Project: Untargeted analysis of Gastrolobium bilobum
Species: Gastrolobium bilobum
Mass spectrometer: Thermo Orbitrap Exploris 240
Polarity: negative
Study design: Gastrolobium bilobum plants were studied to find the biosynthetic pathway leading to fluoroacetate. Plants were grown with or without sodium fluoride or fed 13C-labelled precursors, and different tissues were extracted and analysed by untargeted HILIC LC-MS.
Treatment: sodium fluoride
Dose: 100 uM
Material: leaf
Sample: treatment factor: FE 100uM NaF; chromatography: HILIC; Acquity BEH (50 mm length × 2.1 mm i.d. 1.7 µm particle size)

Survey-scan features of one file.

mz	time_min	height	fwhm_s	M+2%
126.8810	1.36	7.2e4	2	-
153.9001	1.36	6.1e4	2	-
248.0799	1.36	3.6e5	1	-
341.0849	1.36	1.9e5	2	-
207.9187	1.36	1.6e5	3	-
186.9340	1.36	8.3e4	4	-
249.9293	1.36	7.5e4	1	-
307.8559	1.36	5.6e4	3	-
249.0796	1.36	5.4e4	1	-
267.0352	1.36	8.5e4	1	-
189.9316	1.37	1.5e5	5	-
185.9262	1.37	1.2e5	3	-
90.0189	1.37	7.7e4	2	-
85.0295	1.37	6.1e4	4	-
115.0037	1.37	5.8e4	7	-
248.0629	1.37	5.6e4	2	-
220.0181	1.37	5.4e4	5	-
222.9102	1.37	5.2e4	1	-
245.0528	1.37	5.8e5	1	-
114.0308	1.37	3.7e5	1	-
353.0367	1.37	1.4e5	2	-
221.0358	1.37	1.1e5	4	-
282.0459	1.37	5.8e4	2	-
116.9285	1.37	1.7e5	4	-
261.0252	1.37	1.6e5	2	-
145.9417	1.37	6.3e4	3	-
475.1822	1.37	4.2e5	1	-
271.0047	1.37	1.6e5	1	-
261.0477	1.37	8.4e4	2	-
241.0722	1.37	8.1e4	1	-
191.9322	1.37	7.7e4	7	-
369.0000	1.37	6.6e4	2	-
441.1983	1.37	5.8e4	1	-
323.9002	1.37	5.4e4	3	-
210.0408	1.38	4.2e5	2	-
159.0409	1.38	1.6e5	2	-
229.8742	1.38	9.3e4	3	-
175.0612	1.38	7.2e4	3	-
368.0848	1.38	7.1e4	1	-
158.9391	1.38	5.4e4	3	-
173.9262	1.38	5.9e5	2	-
321.0265	1.38	1.9e5	2	-
331.9327	1.38	1.1e5	3	-
227.0569	1.38	9.0e4	4	-
174.9262	1.38	8.0e4	2	-
317.0859	1.38	7.5e4	2	-
325.8622	1.38	6.1e4	6	-
309.9451	1.38	5.8e4	1	-
158.0339	1.38	4.4e5	2	-
256.9616	1.38	3.9e5	3	-
285.9086	1.38	3.1e5	2	-
225.8974	1.38	2.6e5	1	-
473.1248	1.38	2.5e5	2	-
239.9026	1.38	2.0e5	2	-
257.9136	1.38	9.0e4	2	-
161.0501	1.38	6.9e4	2	-
297.9649	1.38	6.4e4	2	-
206.9727	1.38	5.4e4	1	-
129.9364	1.38	2.8e5	2	-
145.9309	1.38	8.0e4	2	-
287.9045	1.38	6.8e4	1	-
147.9469	1.38	6.3e4	1	-
114.0309	1.39	6.4e5	2	-
140.0102	1.39	2.9e5	2	-
281.9501	1.39	2.5e5	2	-
160.0469	1.39	6.6e4	2	-
527.0438	1.39	5.2e4	2	-
97.0043	1.39	2.4e5	2	-
275.8797	1.39	1.6e5	2	-
271.9213	1.39	1.0e5	3	-
227.8944	1.39	9.4e4	2	-
321.9038	1.39	8.1e4	5	-
415.0056	1.39	8.0e4	2	-
267.8481	1.39	6.3e4	4	-
184.8897	1.39	5.6e4	6	-
316.0852	1.39	3.1e5	2	-
337.0629	1.39	1.6e5	2	-
256.9328	1.39	6.5e4	4	-
406.1245	1.39	6.4e4	1	-
162.8934	1.39	6.0e4	7	-
271.0296	1.39	5.8e5	2	-
351.0576	1.39	2.0e5	3	-
144.9434	1.39	5.9e4	5	-
258.9618	1.39	5.4e4	2	-
248.0800	1.40	1.9e5	1	-
497.1674	1.40	5.8e4	1	-
225.0242	1.40	4.8e5	3	-
302.9671	1.40	2.6e5	3	-
240.9980	1.40	1.1e5	3	-
254.9353	1.40	8.0e4	1	-
188.9331	1.40	1.3e5	8	-
68.9958	1.40	8.8e4	3	-
436.9876	1.40	7.2e4	3	-
353.0543	1.40	7.1e4	3	-
245.9842	1.40	1.6e5	3	-
349.8673	1.40	1.2e5	7	-
370.9544	1.40	1.2e5	1	-
324.0726	1.40	9.5e4	1	-
386.9287	1.40	7.3e4	1	-
336.8588	1.41	2.2e5	3	-
242.0152	1.41	8.0e4	3	-
188.8876	1.41	5.6e4	8	-
339.8383	1.41	3.5e5	3	-
341.8354	1.41	1.4e5	3	-
335.8910	1.41	1.2e5	6	-
136.9099	1.41	1.0e5	3	-
168.0665	1.41	8.6e4	1	-
207.9186	1.41	1.4e5	3	-
529.1542	1.41	7.6e4	1	-
422.1306	1.41	6.5e4	2	-
364.8724	1.41	5.5e4	3	-
478.1567	1.41	6.5e5	1	-
93.0079	1.41	4.9e5	12	-
451.1376	1.41	3.1e5	1	34
429.1766	1.41	1.9e5	2	-
306.0161	1.41	1.2e5	3	-
166.8332	1.41	1.1e5	2	-
165.0768	1.41	3.7e5	3	-
224.9088	1.41	8.6e4	2	-
549.2016	1.41	6.6e4	1	-
178.8152	1.41	5.7e4	2	-
186.8976	1.41	5.3e4	2	-
197.8898	1.42	2.7e5	2	-
258.9159	1.42	1.9e5	3	-
158.8467	1.42	1.3e5	2	-
289.0874	1.42	1.1e5	2	-
241.8990	1.42	1.1e5	2	-
256.0202	1.42	8.5e4	4	-
161.8425	1.42	6.1e4	2	-
159.8787	1.42	5.7e4	2	-
342.8771	1.42	5.5e4	1	-
314.1094	1.42	6.3e5	2	-
188.8615	1.42	1.1e5	2	-
143.8652	1.42	8.8e4	2	-
388.8414	1.42	7.7e4	3	-
197.8522	1.42	6.8e4	1	-
153.9000	1.42	5.8e4	2	-
316.7392	1.42	5.2e4	4	-
297.1191	1.42	5.2e5	2	-
66.0098	1.42	9.1e4	3	-
335.1252	1.42	7.5e4	2	-
163.8396	1.42	5.7e4	2	-
287.0903	1.42	3.6e5	2	-
146.9660	1.42	2.2e5	2	-
203.0506	1.42	1.9e5	2	-
182.8967	1.42	1.0e5	3	-
157.8720	1.42	1.0e5	1	-
365.1066	1.42	1.0e5	2	-
199.8869	1.42	9.7e4	2	-
255.8223	1.42	8.1e4	2	-
212.8846	1.42	6.4e4	1	-
306.0579	1.42	5.5e4	3	-
201.0535	1.43	5.7e5	2	-
211.0823	1.43	4.5e5	3	-
228.0725	1.43	2.8e5	2	-
216.8769	1.43	2.7e5	2	-
185.8656	1.43	2.2e5	2	-
421.1652	1.43	1.8e5	2	-
138.8601	1.43	1.2e5	3	-
315.1130	1.43	1.0e5	1	-
126.8810	1.43	9.5e4	2	-
342.1043	1.43	9.1e4	1	-
326.8303	1.43	7.9e4	3	-
338.8595	1.43	6.2e4	3	-
170.8708	1.43	3.3e5	3	-
180.8997	1.43	3.0e5	3	-
155.8742	1.43	1.6e5	2	-
141.8681	1.43	1.3e5	2	-
170.8333	1.43	1.2e5	2	-
172.8306	1.43	9.5e4	2	-
224.8035	1.43	8.7e4	3	-
257.8193	1.43	8.1e4	3	-
366.8572	1.43	7.8e4	3	-
386.8413	1.43	2.7e5	3	-
279.0696	1.43	2.1e5	2	-
451.2187	1.43	1.1e5	3	-
68.9958	1.43	9.7e4	2	-
408.8234	1.43	7.9e4	2	-
172.8679	1.43	2.2e5	3	-
263.0673	1.43	1.4e5	2	-
340.8367	1.43	1.4e5	3	-
376.8125	1.43	1.1e5	2	-
168.8363	1.43	8.0e4	3	-
128.8781	1.43	7.5e4	2	-
326.9033	1.43	7.0e4	2	-
265.0678	1.44	7.1e4	2	-
202.0736	1.44	6.6e4	3	-
68.0016	1.44	1.0e5	2	-
468.2089	1.44	1.6e5	1	-
253.0314	1.44	9.9e4	4	-
69.2407	1.45	1.6e5	1	-
346.0992	1.45	7.5e4	2	-
171.0663	1.45	3.7e5	1	-
69.2409	1.45	2.5e5	1	-
423.1122	1.45	1.5e5	2	-
347.0926	1.45	1.5e5	1	-
309.1191	1.45	1.1e5	3	-
670.1703	1.45	1.1e5	1	-
737.1547	1.45	6.5e4	2	-
495.1469	1.45	6.2e4	2	-
